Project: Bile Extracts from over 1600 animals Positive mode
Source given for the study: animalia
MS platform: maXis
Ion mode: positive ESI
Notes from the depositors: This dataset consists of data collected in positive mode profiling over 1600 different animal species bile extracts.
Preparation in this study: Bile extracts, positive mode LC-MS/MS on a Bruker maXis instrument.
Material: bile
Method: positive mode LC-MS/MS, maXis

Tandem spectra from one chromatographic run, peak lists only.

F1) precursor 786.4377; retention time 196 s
strong (>30%): 302.169 373.208 386.206 485.276
medium (5-30%): 185.093 299.170 303.179 315.165 414.235 467.268

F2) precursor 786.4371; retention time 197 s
strong (>30%): 187.109 299.169 302.171 373.207 386.202 485.267
medium (5-30%): 169.097 185.090 315.165 467.259

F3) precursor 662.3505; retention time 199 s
strong (>30%): 147.076 169.096 221.124 246.143 249.125 268.164 323.096 341.108 347.156 414.236

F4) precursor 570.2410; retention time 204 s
strong (>30%): 570.239
medium (5-30%): 243.090 534.226 552.226
weak (<5%): 199.991 345.050 516.219 535.228 553.231 554.234

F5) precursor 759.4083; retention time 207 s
strong (>30%): 362.173
medium (5-30%): 227.173 245.094 265.121 298.176 363.175 364.172 759.409
weak (<5%): 344.156 398.237

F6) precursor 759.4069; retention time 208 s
strong (>30%): 362.172
medium (5-30%): 199.181 227.174 245.095 265.120 298.177 363.178 398.234 759.409
weak (<5%): 364.172

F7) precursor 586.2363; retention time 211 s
strong (>30%): 568.221 586.232
medium (5-30%): 136.070 429.234 550.206 566.172 566.218 569.221 570.234 584.219

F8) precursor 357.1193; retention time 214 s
strong (>30%): 201.123
medium (5-30%): 105.032 136.075 141.100 156.102 183.112 211.111 212.089 229.122 246.145

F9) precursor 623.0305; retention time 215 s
strong (>30%): 477.987 540.007 623.031
medium (5-30%): 393.968 413.977 415.971 455.987 475.991 541.008 558.015

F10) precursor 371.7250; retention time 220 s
strong (>30%): 173.128 244.165
medium (5-30%): 101.072 128.106 129.102 147.112 201.121 226.155 245.165 355.198

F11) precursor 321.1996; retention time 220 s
strong (>30%): 244.164 287.198
medium (5-30%): 129.099 130.086 147.110 166.085 173.128 175.120 226.154 245.159

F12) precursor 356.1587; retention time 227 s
strong (>30%): 175.088
medium (5-30%): 105.066 124.039 175.050 176.075 176.090 187.103 223.124 238.122
weak (<5%): 227.081
